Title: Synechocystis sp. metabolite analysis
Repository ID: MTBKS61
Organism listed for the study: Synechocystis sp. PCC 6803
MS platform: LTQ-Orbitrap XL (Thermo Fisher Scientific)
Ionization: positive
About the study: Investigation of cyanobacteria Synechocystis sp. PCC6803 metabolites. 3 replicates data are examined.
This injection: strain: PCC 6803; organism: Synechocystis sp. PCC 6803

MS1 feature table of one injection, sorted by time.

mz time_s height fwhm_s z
1271.839 767 6.7e5 15 2
459.115 767 6.2e5 17 -
459.143 767 5.9e5 19 -
1386.368 767 5.4e5 13 1
696.706 767 4.6e5 19 2
1376.047 767 4.0e5 11 -
1758.483 767 3.9e5 13 -
1154.008 767 3.8e5 29 1
459.147 767 3.7e5 19 -
1299.360 767 3.3e5 8 3
230.081 767 2.9e5 21 -
1626.419 767 2.8e5 17 1
1457.744 767 2.6e5 11 1
1397.862 767 2.6e5 17 1
1465.404 767 2.5e5 11 -
1168.300 769 4.2e6 21 1
934.282 769 3.3e6 21 1
705.220 769 2.9e6 24 -
1163.344 769 2.8e6 19 1
1393.408 769 1.5e6 17 -
1397.361 769 1.2e6 21 1
1049.314 769 8.4e5 17 2
934.783 769 8.3e5 19 2
1165.822 769 8.3e5 19 2
1163.846 769 7.4e5 17 2
1280.352 769 6.6e5 17 2
1278.875 769 6.1e5 17 1
1392.908 769 4.8e5 17 1
707.215 769 4.4e5 19 -
1279.376 769 4.4e5 17 -
1395.884 769 4.0e5 19 1
230.059 769 3.8e5 19 -
1394.882 769 3.7e5 19 2
1851.531 769 3.7e5 13 -
1506.937 769 3.0e5 17 2
1624.946 769 2.8e5 17 2
1621.970 769 2.5e5 17 2
1318.372 769 2.5e5 15 -
1853.515 769 2.3e5 13 1
230.055 769 2.2e5 19 -
710.175 771 4.6e6 24 1
939.237 771 4.1e6 21 1
822.229 771 1.1e6 24 2
936.760 771 1.0e6 21 2
1051.291 771 8.3e5 21 2
819.751 771 7.5e5 24 2
230.076 771 5.0e5 13 -
1282.830 771 4.0e5 19 2
1168.800 771 3.5e5 17 1
707.167 771 3.4e5 24 -
1268.539 771 2.6e5 24 2
838.343 774 1.0e6 32 -
824.706 774 7.6e5 13 2
1053.769 774 4.6e5 21 2
707.697 774 3.4e5 15 -
939.739 774 3.1e5 15 1
710.677 774 2.7e5 9 -
252.051 776 9.4e6 32 1
924.946 776 1.7e6 32 2
233.113 776 1.6e6 17 1
1039.477 776 7.8e5 29 2
230.186 776 7.6e5 16 -
462.175 778 4.2e5 12 1
1142.976 780 2.5e5 21 -
277.103 783 4.7e5 17 1
274.033 783 4.2e5 15 1
192.052 786 4.6e5 54 1
1713.458 786 2.9e5 24 1
216.171 788 5.2e5 24 -
540.612 791 8.3e5 54 3
255.107 800 7.3e5 17 1
368.155 800 3.5e5 19 1
390.137 800 2.9e5 19 1
345.077 800 2.4e5 17 1
277.089 802 1.8e6 17 1
251.070 802 1.1e6 17 1
1126.687 807 4.6e5 81 1
161.092 809 2.4e6 9 1
247.058 809 1.3e6 14 1
269.040 809 7.0e5 14 1
171.005 809 6.9e5 35 1
291.022 809 3.6e5 14 1
214.969 816 3.1e5 25 -
158.964 816 2.7e5 25 -
203.114 816 2.4e5 15 1
322.107 819 5.0e5 13 1
271.188 819 3.7e5 84 -
226.951 819 2.3e5 24 -
189.123 827 8.9e5 16 1
230.102 827 3.0e5 19 1
186.106 830 6.0e5 16 1
230.090 830 4.2e5 16 -
228.098 830 2.9e5 13 -
230.096 832 4.4e7 16 1
459.184 832 8.3e6 13 1
252.078 832 7.8e6 19 1
481.166 832 4.4e6 16 1
274.060 832 8.6e5 19 1
924.959 832 7.2e5 16 2
688.273 832 7.0e5 13 1
710.255 832 5.5e5 10 1
231.093 832 4.5e5 16 1
503.148 832 4.4e5 16 1
838.369 832 4.1e5 16 1
268.052 835 2.9e5 16 -
342.047 835 2.7e5 22 1
372.036 837 2.2e5 25 1
188.092 843 2.4e5 20 -
821.406 846 5.6e5 77 2
219.097 849 1.1e7 14 1
241.079 849 2.6e5 14 -
263.061 849 2.2e5 14 -
290.135 852 1.1e7 15 1
308.091 852 1.4e6 14 1
161.092 852 1.2e6 8 -
312.116 852 1.2e6 15 1
189.123 852 5.1e5 15 -
957.390 852 4.5e5 15 1
935.408 852 4.1e5 15 1
393.100 852 2.7e5 20 1
334.098 852 2.2e5 11 -
309.111 855 3.6e5 11 -
328.090 858 4.6e5 11 -
196.878 858 2.3e5 8 -
206.886 860 2.0e6 8 -
290.847 860 1.4e6 8 -
274.873 860 1.1e6 11 -
190.912 860 1.0e6 11 -
329.915 860 8.9e5 11 -
413.877 860 5.6e5 11 -
429.851 860 5.1e5 11 -
292.845 860 4.3e5 8 -
497.838 860 4.1e5 8 -
208.884 860 3.8e5 8 -
581.799 860 2.9e5 8 -
513.812 860 2.8e5 8 -
313.941 860 2.7e5 8 -
397.903 860 2.3e5 8 -
481.864 860 2.2e5 8 -
261.928 863 2.0e6 31 1
245.954 863 1.2e6 37 1
345.889 863 1.0e6 11 -
468.919 863 4.2e5 18 1
484.893 863 3.5e5 31 1
552.880 863 3.3e5 11 -
691.884 863 2.7e5 29 -
347.887 863 2.5e5 36 -
568.854 863 2.5e5 15 -
414.989 866 6.1e5 26 1
653.928 866 3.9e5 26 1
669.902 866 3.5e5 22 -
637.954 866 2.4e5 26 1
223.972 869 7.3e6 29 1
408.981 869 3.6e6 22 1
371.025 869 3.1e6 22 1
207.998 869 2.8e6 29 1
393.007 869 2.4e6 22 1
446.937 869 2.2e6 22 1
430.963 869 1.9e6 22 1
355.051 869 1.1e6 22 1
615.972 869 9.6e5 22 1
631.946 869 7.7e5 22 1
599.998 869 4.9e5 22 1
800.982 869 3.6e5 19 1
192.024 869 3.1e5 29 -
779.000 869 3.1e5 16 -
838.938 869 2.4e5 22 1
816.955 869 2.3e5 19 -
150.065 873 7.4e5 20 -
613.176 876 1.9e6 13 1
504.078 876 7.7e5 17 -
359.905 876 3.5e5 34 -
579.990 876 3.4e5 13 -
321.949 876 2.5e5 31 -
564.016 876 2.4e5 13 -
394.981 879 1.0e6 17 1
379.007 879 4.5e5 17 -
343.931 879 2.8e5 36 -
488.104 879 2.6e5 17 -
413.877 887 4.0e5 18 1
219.097 887 3.9e5 23 1
287.162 889 3.3e5 66 -
497.838 889 2.6e5 17 -
259.939 889 2.4e5 14 -
245.115 889 2.3e5 70 -
206.886 891 1.8e6 38 1
290.847 891 1.4e6 31 1
190.912 891 1.1e6 42 -
358.834 891 6.6e5 34 1
221.983 891 3.7e5 14 -
274.873 894 1.3e6 38 1
212.852 894 4.9e5 34 -
442.796 894 4.5e5 31 1
426.822 894 3.5e5 34 -
526.757 894 3.1e5 31 -
374.808 894 2.9e5 31 -
510.783 894 2.6e5 38 1
458.770 894 2.6e5 28 -
174.896 897 9.2e5 45 -
195.977 897 2.3e5 18 -
342.861 901 3.6e5 42 -
1139.652 904 6.0e6 73 1
255.097 904 3.2e6 23 1
829.393 904 3.9e5 66 2
196.878 904 3.2e5 38 -
209.957 907 5.5e5 18 1
193.983 907 3.7e5 22 -
409.074 914 7.4e5 24 1
282.049 914 3.6e5 32 1
304.060 914 2.8e5 17 -
244.093 917 1.8e6 35 1
158.922 917 5.8e5 48 -
258.899 921 1.1e6 20 -
326.887 921 6.2e5 25 -
478.835 921 3.5e5 14 -
410.848 921 3.4e5 17 -
546.823 921 2.3e5 17 -
158.964 924 3.3e6 14 1
174.938 924 1.0e6 49 -
394.874 924 5.7e5 21 1
277.103 924 5.1e5 25 1
462.861 924 5.0e5 25 1
530.849 924 3.9e5 39 1
180.904 924 3.3e5 43 -
598.836 924 2.8e5 35 1
248.891 924 2.3e5 46 -
666.824 924 2.2e5 35 -
242.925 928 2.4e6 49 1
310.913 928 1.1e6 49 1
582.862 928 4.9e5 42 -
650.850 928 3.4e5 42 1
316.879 928 2.8e5 46 -
210.935 928 2.7e5 55 -
415.082 928 2.6e5 62 -
369.007 928 2.4e5 25 -
734.811 928 2.3e5 32 -
226.951 931 4.5e6 52 1
378.900 931 1.2e6 45 1
446.888 931 1.0e6 45 1
514.875 931 7.4e5 42 1
433.093 931 5.4e5 18 -
164.930 931 4.1e5 55 -
300.905 931 3.9e5 49 -
232.917 931 3.4e5 52 -
365.105 931 3.2e5 18 -
368.892 931 2.7e5 49 -
501.080 931 2.6e5 18 -
362.926 935 1.5e6 49 1
294.939 935 1.5e6 52 1
430.914 935 1.3e6 49 1
498.901 935 8.4e5 45 1
702.863 935 4.0e5 38 1
718.837 935 3.9e5 42 1
786.825 935 3.0e5 42 1
436.879 935 2.3e5 49 -
393.100 942 6.3e5 101 1
566.889 942 5.7e5 45 1
634.876 942 4.0e5 38 1
569.134 942 3.2e5 18 1
276.119 942 2.8e5 21 1
838.838 942 2.5e5 38 1
854.812 942 2.3e5 42 -
770.851 945 2.6e5 38 1
832.397 963 2.9e5 79 2
249.108 969 8.9e5 20 1
1126.687 969 3.3e5 133 -
271.188 973 4.5e5 562 1
821.406 976 7.8e5 129 2
191.040 976 3.7e5 16 -
150.014 982 6.4e5 17 -
218.001 982 2.2e5 17 -
626.093 1006 3.8e5 26 1
560.147 1009 9.1e6 35 1
582.129 1009 3.3e6 32 1
598.103 1009 8.7e5 29 1
604.111 1009 7.5e5 29 1
208.046 1009 7.0e5 16 1
620.085 1009 2.9e5 26 1
324.045 1009 2.8e5 32 -
1119.287 1012 3.5e5 26 1
524.126 1012 2.9e5 32 1
577.174 1015 9.9e5 29 1
159.076 1021 1.1e6 10 -
176.103 1028 2.0e7 13 1
159.076 1031 4.1e6 15 1
177.106 1031 1.5e6 18 1
735.243 1031 8.6e5 18 1
220.067 1031 6.7e5 21 1
351.199 1031 4.8e5 12 1
214.059 1031 4.0e5 18 1
177.100 1031 2.2e5 18 -
288.054 1031 2.2e5 21 -
198.085 1037 2.4e6 21 1
235.092 1040 7.2e5 17 1
552.190 1040 5.2e5 17 1
530.208 1040 4.4e5 17 1
243.026 1040 2.5e5 42 -
283.019 1040 2.2e5 33 -
562.162 1048 2.8e5 23 1
546.140 1050 2.6e5 38 -
1105.308 1052 5.3e5 32 1
306.129 1052 3.4e5 15 1
606.105 1052 2.7e5 57 -
229.141 1052 2.3e5 503 1
1416.454 1054 3.0e5 47 1
585.127 1054 2.2e5 47 -
806.198 1055 2.3e5 69 1
1114.314 1057 6.0e5 34 -
546.190 1057 4.2e5 38 1
1091.830 1059 7.0e5 21 1
1082.995 1059 5.5e5 46 2
546.167 1061 7.6e7 38 1
568.149 1061 8.4e6 54 -
1091.328 1061 6.6e6 27 1
266.123 1061 2.3e6 17 1
667.242 1061 1.2e6 23 1
584.123 1061 1.1e6 42 -
1135.293 1061 6.0e5 38 1
1636.489 1061 4.4e5 25 1
1363.909 1061 3.7e5 15 2
292.561 1061 3.4e5 44 2
276.119 1061 2.2e5 17 -
1658.471 1061 2.2e5 27 1
546.148 1063 5.4e5 37 1
546.184 1065 5.3e5 38 -
1109.339 1065 4.9e5 13 1
1416.119 1065 3.3e5 58 -
564.178 1067 2.2e6 15 1
1126.975 1067 2.9e5 44 3
300.547 1067 2.9e5 59 2
569.153 1069 1.9e6 57 1
1113.311 1069 1.3e6 34 -
586.160 1069 2.6e5 15 1
590.131 1071 1.3e6 74 1
612.113 1080 3.6e5 79 -
1195.990 1094 2.7e5 44 -
1213.508 1102 3.4e5 23 1
221.077 1102 2.4e5 18 -
180.087 1105 6.8e5 16 1
1235.490 1105 3.8e5 21 1
252.108 1114 1.8e6 17 1
158.964 1125 3.1e5 58 -
364.065 1127 6.0e5 55 1
226.951 1127 2.7e5 54 -
1132.307 1135 4.8e5 43 3
439.142 1137 5.0e6 18 1
417.160 1137 1.3e6 18 1
434.187 1137 1.0e6 13 1
255.107 1137 6.0e5 18 1
507.129 1137 3.5e5 13 1
962.321 1137 3.3e5 15 1
455.116 1137 3.3e5 18 1
580.173 1145 5.4e6 25 1
308.109 1145 1.1e6 42 1
602.155 1145 7.4e5 25 1
290.098 1145 5.5e5 42 1
261.037 1147 6.8e5 72 -
283.019 1147 5.6e5 88 1
927.237 1147 2.4e5 18 1
392.034 1150 4.8e5 24 1
305.001 1150 2.5e5 98 -
348.070 1152 1.4e7 36 1
370.052 1152 1.6e6 34 1
893.231 1152 2.9e5 29 1
349.068 1152 2.7e5 31 -
695.133 1155 5.0e5 26 1
243.026 1155 4.8e5 70 1
548.204 1164 2.3e5 14 1
548.183 1166 2.6e7 19 1
570.165 1166 3.3e6 19 1
335.064 1166 1.4e6 29 1
895.247 1166 5.2e5 21 1
614.179 1166 3.1e5 24 1
663.167 1169 1.1e6 38 1
564.178 1169 5.8e5 36 1
592.147 1169 3.8e5 26 1
548.197 1169 2.5e5 16 1
598.184 1169 2.3e5 54 1
301.555 1169 2.2e5 19 2
685.149 1171 4.4e5 45 1
282.118 1176 1.1e6 18 1
158.964 1210 3.2e5 230 -
210.097 1214 2.8e5 16 -
226.951 1214 2.7e5 198 -
527.158 1234 2.6e5 33 1
193.068 1243 4.2e5 23 2
268.103 1247 8.5e5 16 1
198.124 1250 1.2e6 23 1
220.106 1250 4.3e5 26 1
324.059 1257 2.9e6 30 1
346.041 1257 6.0e5 30 1
532.152 1270 2.3e5 23 1
240.108 1283 2.5e5 16 1
822.408 1361 2.9e5 265 1
442.155 1364 1.3e6 65 1
322.088 1367 4.8e6 23 2
460.166 1367 3.1e5 65 1
323.086 1370 4.0e5 23 2
566.194 1374 5.5e5 23 1
175.144 1380 4.0e5 26 1
